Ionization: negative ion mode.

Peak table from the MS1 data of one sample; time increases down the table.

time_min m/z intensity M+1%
11.88 183.012 1.1e1 -
11.90 125.870 2.5e1 -
11.90 102.946 1.8e1 -
11.91 170.835 3.4e1 -
11.91 125.929 1.4e1 -
11.91 173.869 8.1e0 -
11.91 200.855 6.7e0 -
11.92 197.803 2.8e1 -
11.92 405.268 3.4e1 -
11.92 153.875 9.1e0 -
11.92 279.154 4.1e0 -
11.93 164.834 1.4e1 -
11.94 199.805 1.8e1 -
11.94 103.921 1.0e1 -
11.94 186.843 4.1e0 -
11.95 134.989 1.1e1 -
11.96 180.859 6.1e0 -
11.97 178.976 9.1e0 -
11.97 143.867 5.2e0 -
11.97 195.810 3.1e1 -
11.97 216.838 7.1e0 -
11.98 162.838 2.6e1 -
11.98 206.974 1.6e1 -
12.00 125.927 1.3e1 -
12.00 113.923 4.7e0 -
12.01 125.871 2.9e1 -
12.02 164.836 1.0e1 -
12.02 637.133 5.1e0 -
12.02 159.872 9.6e0 -
12.04 123.897 7.1e0 -
12.06 160.842 2.0e1 -
12.06 134.981 1.1e1 -
12.06 207.837 7.1e0 -
12.07 117.924 2.1e1 -
12.07 162.979 1.1e1 -
12.08 144.919 1.1e1 -
12.08 339.200 1.0e1 -
12.08 170.833 3.2e1 -
12.08 125.875 2.9e1 -
12.08 153.873 1.1e1 -
12.08 216.858 8.1e0 -
12.09 368.973 5.1e0 -
12.10 405.269 3.8e1 -
12.10 162.984 1.4e1 -
12.10 118.925 1.1e1 -
12.10 118.991 9.1e0 -
12.10 146.941 9.1e0 -
12.11 123.904 7.1e0 -
12.12 134.893 2.1e1 -
12.12 134.987 1.0e1 -
12.13 143.867 7.7e0 -
12.13 297.151 1.1e1 -
12.14 199.805 2.3e1 -
12.14 127.870 2.1e1 -
12.15 157.863 6.8e0 -
12.15 122.895 5.1e0 -
12.17 125.872 2.5e1 -
12.18 136.889 1.4e1 -
12.18 112.988 1.0e1 -
12.19 161.858 1.0e1 -
12.20 103.918 6.1e0 -
12.21 170.836 2.8e1 -
12.21 168.837 2.4e1 -
12.21 311.168 2.2e1 -
12.21 102.947 1.9e1 -
12.21 206.968 1.3e1 -
12.22 141.868 1.1e1 -
12.22 144.921 7.1e0 -
12.22 205.847 5.1e0 -
12.24 123.901 6.1e0 -
12.24 197.805 3.3e1 -
12.25 127.867 1.7e1 -
12.26 100.933 3.3e1 -
12.26 101.935 8.1e0 -
12.26 187.977 7.1e0 -
12.26 135.899 6.1e0 -
12.27 172.827 2.2e1 -
12.27 486.276 7.1e0 -
12.28 134.984 7.1e0 -
12.28 381.244 6.1e0 -
12.29 162.837 2.6e1 -
12.30 186.854 3.0e0 -
12.30 160.841 2.5e1 -
12.31 118.990 1.1e1 -
12.32 195.808 2.9e1 -
12.34 102.950 1.7e1 -
12.34 113.923 7.1e0 -
12.35 125.872 2.7e1 -
12.35 134.896 1.9e1 -
12.35 125.928 1.8e1 -
12.35 136.893 1.6e1 -
12.35 151.878 7.1e0 -
12.35 445.237 1.4e1 -
12.37 683.469 7.1e0 -
12.39 197.811 3.0e1 -
12.39 174.826 1.5e1 -
12.40 125.876 2.2e1 -
12.40 173.868 8.1e0 -
12.40 118.012 3.0e0 -
12.41 127.871 1.9e1 -
12.41 172.832 3.0e1 -
12.41 168.837 2.7e1 -
12.41 146.930 6.1e0 -
12.42 153.871 6.1e0 -
12.42 118.900 4.9e0 -
12.43 206.969 1.6e1 -
12.43 205.839 7.1e0 -
12.43 103.924 5.1e0 -
12.43 183.850 4.1e0 -
12.45 146.930 6.1e0 -
12.46 141.865 1.1e1 -
12.46 103.919 1.0e1 -
12.46 134.987 8.1e0 -
12.47 207.824 9.1e0 -
12.48 118.930 1.4e1 -
12.48 151.874 7.1e0 -
12.49 485.271 3.3e1 -
12.50 125.930 1.4e1 -
12.50 142.947 5.1e0 -
12.51 100.934 3.3e1 -
12.51 197.808 3.0e1 -
12.51 162.984 1.2e1 -
12.51 183.014 1.1e1 -
12.51 339.183 6.1e0 -
12.52 137.008 3.6e1 -
12.52 206.978 1.2e1 -
12.52 153.871 7.1e0 -
12.53 114.938 1.3e1 -
12.53 112.985 1.1e1 -
12.53 101.932 1.0e1 -
12.54 120.899 3.0e0 -
12.56 102.947 1.9e1 -
12.56 312.173 9.0e0 -
12.57 160.846 2.0e1 -
12.57 206.972 1.4e1 -
12.57 136.896 1.4e1 -
12.57 125.925 1.3e1 -
12.57 113.925 6.1e0 -
12.59 172.829 2.7e1 -
12.59 199.804 1.5e1 -
12.59 178.977 7.1e0 -
12.60 170.832 3.2e1 -
12.60 178.865 8.7e0 -
12.60 118.992 7.1e0 -
12.61 293.171 9.1e0 -
12.61 339.205 9.1e0 -
12.62 153.873 8.5e0 -
12.62 172.869 8.2e0 -
12.62 180.859 6.1e0 -
12.63 117.929 2.4e1 -
12.64 183.017 1.5e1 -
12.64 368.967 6.1e0 -
12.65 160.844 2.7e1 -
12.67 405.270 3.3e1 -
12.67 172.831 3.1e1 -
12.67 208.819 1.0e1 -
12.67 164.838 9.1e0 -
12.67 198.859 6.1e0 -
12.67 113.933 5.1e0 -
12.68 117.924 1.8e1 -
12.68 270.858 4.1e0 -
12.68 100.930 3.5e1 -
12.69 163.854 1.5e1 -
12.69 155.868 5.1e0 -
12.70 174.833 1.1e1 -
12.71 125.872 1.7e1 -
12.71 445.235 6.5e0 -
12.72 161.869 1.0e1 -
12.73 164.833 8.1e0 -
12.73 113.925 6.3e0 -
12.74 160.838 2.1e1 -
12.74 112.983 1.0e1 -
12.76 197.807 3.5e1 -
12.76 159.864 9.1e0 -
12.77 162.843 1.7e1 -
12.77 206.973 1.4e1 -
12.79 114.932 1.1e1 -
12.79 344.861 5.1e0 -
12.80 118.924 1.2e1 -
12.80 112.987 1.1e1 -
12.80 101.935 8.1e0 -
12.81 168.836 2.5e1 -
12.81 174.873 7.5e0 -
12.81 173.872 6.1e0 -
12.82 127.872 1.5e1 -
12.82 176.829 5.1e0 -
12.83 309.169 2.5e1 -
12.83 312.179 1.2e1 -
12.85 103.922 5.1e0 -
12.85 197.805 2.5e1 -
12.85 136.890 1.8e1 -
12.85 134.988 9.1e0 -
12.85 713.197 5.1e0 -
12.86 421.219 6.1e0 -
12.87 125.931 1.4e1 -
12.87 174.827 1.1e1 -
12.88 151.872 3.0e0 -
12.89 170.834 3.8e1 -
12.89 197.855 8.9e0 -
12.89 153.868 8.1e0 -
12.89 206.830 6.1e0 -
12.89 128.937 5.1e0 -
12.90 162.838 1.6e1 -
12.90 309.172 3.2e1 -
12.91 102.947 1.2e1 -
12.91 143.860 5.1e0 -
12.93 118.924 8.1e0 -
12.94 197.809 3.1e1 -
12.94 199.808 1.4e1 -
12.94 143.990 3.0e0 -
12.95 168.838 2.4e1 -
12.95 325.185 1.6e1 -
12.96 199.849 1.7e1 -
12.96 161.866 1.3e1 -
12.96 151.867 3.0e0 -
12.96 137.008 2.9e1 -
12.96 160.842 1.7e1 -
12.96 180.859 5.3e0 -
12.96 101.925 5.1e0 -
12.96 128.924 4.1e0 -
12.98 405.261 3.5e1 -
12.98 164.839 8.1e0 -
13.00 168.832 2.3e1 -
13.00 145.934 4.1e0 -
13.01 113.932 6.2e0 -
13.01 300.855 4.1e0 -
13.02 518.947 5.1e0 -
13.02 343.715 4.1e0 -
13.04 405.269 3.6e1 -
13.04 293.169 7.1e0 -
13.05 170.831 3.3e1 -
13.05 118.935 1.3e1 -
13.06 183.015 1.0e1 -
13.06 184.857 4.1e0 -
13.06 176.829 7.7e0 -
13.06 178.981 7.4e0 -
13.07 144.920 8.1e0 -
13.07 138.896 5.1e0 -
13.08 172.827 3.5e1 -
13.08 325.183 1.9e1 -
13.09 368.981 7.1e0 -
13.10 178.864 1.0e1 -
13.11 197.805 1.9e1 -
13.11 199.850 1.9e1 -
13.11 118.926 1.1e1 -
13.11 709.497 5.9e0 -
13.11 206.825 5.1e0 -
13.13 162.844 2.0e1 -
13.13 195.810 1.9e1 -
13.13 162.982 1.0e1 -
13.15 170.835 3.2e1 -
13.15 159.872 1.4e1 -
13.15 264.166 1.0e1 -
13.15 265.149 9.1e0 -
13.15 339.185 9.1e0 -
13.15 181.857 3.0e0 -
13.16 134.893 3.7e1 -
13.16 160.845 1.6e1 -
13.16 112.984 1.1e1 -
13.17 263.168 2.7e1 -
13.17 180.867 1.0e1 -
13.18 206.976 1.0e1 -
13.18 162.984 9.7e0 -
13.18 146.929 5.1e0 -
13.19 136.891 1.9e1 -
13.19 118.931 1.1e1 -
13.20 172.828 2.4e1 -
13.21 117.928 3.6e1 -
13.22 141.868 5.1e0 -
13.23 199.854 1.6e1 -
13.23 406.272 1.0e1 -
13.23 144.918 1.0e1 -
13.23 113.921 8.1e0 -
13.24 168.837 2.9e1 -
13.24 102.944 1.3e1 -
13.24 713.183 8.1e0 -
13.25 197.812 2.1e1 -
13.26 309.171 2.3e1 -
13.26 162.838 1.8e1 -
13.27 134.893 3.5e1 -
13.27 101.932 1.2e1 -
13.27 128.928 9.3e0 -
13.28 208.817 6.1e0 -
13.28 311.167 2.5e1 -
13.28 421.226 1.1e1 -
13.29 137.004 2.7e1 -
13.29 162.984 6.9e0 -
13.29 118.011 6.1e0 -
13.30 197.854 1.2e1 -
13.30 127.870 1.1e1 -
13.30 135.898 7.1e0 -
13.30 168.982 4.7e0 -
13.32 339.200 9.1e0 -
13.32 153.872 7.1e0 -
13.32 146.935 6.2e0 -
13.33 118.898 6.9e0 -
13.34 161.866 1.1e1 -
13.34 216.854 1.1e1 -
13.34 113.924 1.0e1 -
13.34 707.455 5.1e0 -
13.35 160.847 1.4e1 -
13.35 118.924 9.1e0 -
13.35 162.978 8.6e0 -
13.35 487.290 7.2e0 -
13.36 322.774 5.1e0 -
13.36 339.193 5.1e0 -
13.38 137.009 3.5e1 -
13.38 118.993 5.7e0 -
13.39 125.927 2.6e1 -
13.39 309.177 1.1e1 -
13.39 168.839 2.3e1 -
13.39 197.802 1.3e1 -
13.40 208.825 9.1e0 -
13.40 144.926 7.1e0 -
13.41 311.165 3.1e1 -
13.41 162.839 1.4e1 -
13.45 113.926 1.2e1 -
13.45 162.975 6.1e0 -
13.45 102.946 1.3e1 -
13.45 142.941 3.0e0 -
13.46 134.895 3.7e1 -
13.48 183.016 1.1e1 -
13.49 117.926 3.4e1 -
13.49 195.808 1.7e1 -
13.50 406.265 1.2e1 -
13.50 683.459 8.3e0 -
13.50 205.842 3.0e0 -
13.51 101.932 1.5e1 -
13.51 713.185 6.1e0 -
13.52 159.868 1.0e1 -
13.52 183.007 9.1e0 -
13.52 144.922 7.3e0 -
13.55 168.839 3.1e1 -
13.55 311.167 2.5e1 -
13.55 325.181 2.2e1 -
13.55 123.899 5.1e0 -
13.56 174.832 1.6e1 -
13.56 637.280 6.1e0 -
13.57 709.489 1.3e1 -
13.57 112.981 1.0e1 -
13.57 145.925 5.1e0 -
13.58 162.837 1.1e1 -
13.58 169.893 7.1e0 -
13.61 312.168 6.1e0 -
13.61 113.925 7.1e0 -
13.61 306.747 5.1e0 -
13.62 205.843 6.3e0 -
13.62 141.870 3.0e0 -
13.62 653.573 3.0e0 -
13.63 486.285 1.7e1 -
13.63 200.860 1.6e1 -
13.63 118.923 1.1e1 -
13.63 174.825 1.0e1 -
13.63 308.747 8.1e0 -
13.63 270.857 6.1e0 -
13.64 117.928 3.5e1 -
13.64 353.200 1.3e1 -
13.66 311.171 1.9e1 -
13.66 197.806 1.7e1 -
13.67 465.336 5.1e0 -
13.67 137.006 2.1e1 -
13.67 125.929 1.5e1 -
13.67 101.939 1.2e1 -
13.68 274.788 6.1e0 -
13.70 293.178 1.3e1 -
13.70 146.939 1.0e1 -
13.70 127.875 8.6e0 -
13.70 685.469 8.1e0 -
13.71 405.264 3.8e1 -
13.71 137.008 2.4e1 -
13.72 144.922 1.3e1 -
13.72 112.988 1.2e1 -
13.73 170.836 3.5e1 -
13.73 180.858 8.1e0 -
13.73 195.855 5.1e0 -
13.74 199.852 2.2e1 -
13.74 542.750 7.1e0 -
13.75 145.934 4.1e0 -
13.76 118.923 1.4e1 -
13.77 113.921 9.1e0 -
13.77 134.987 7.1e0 -
13.78 125.931 1.6e1 -
13.78 162.839 1.3e1 -
13.78 174.829 1.8e1 -
13.78 169.878 6.4e0 -
13.79 710.456 5.1e0 -
13.80 114.934 1.8e1 -
13.80 234.829 5.1e0 -
13.81 170.833 3.8e1 -
13.81 195.813 1.1e1 -
13.81 713.183 9.1e0 -
13.81 212.815 3.0e0 -
13.82 485.274 3.7e1 -
13.83 168.838 2.3e1 -
13.83 128.924 7.1e0 -
13.83 126.925 5.1e0 -
13.84 125.927 1.9e1 -
13.84 180.864 9.1e0 -
13.84 183.855 5.8e0 -
13.84 392.671 3.0e0 -
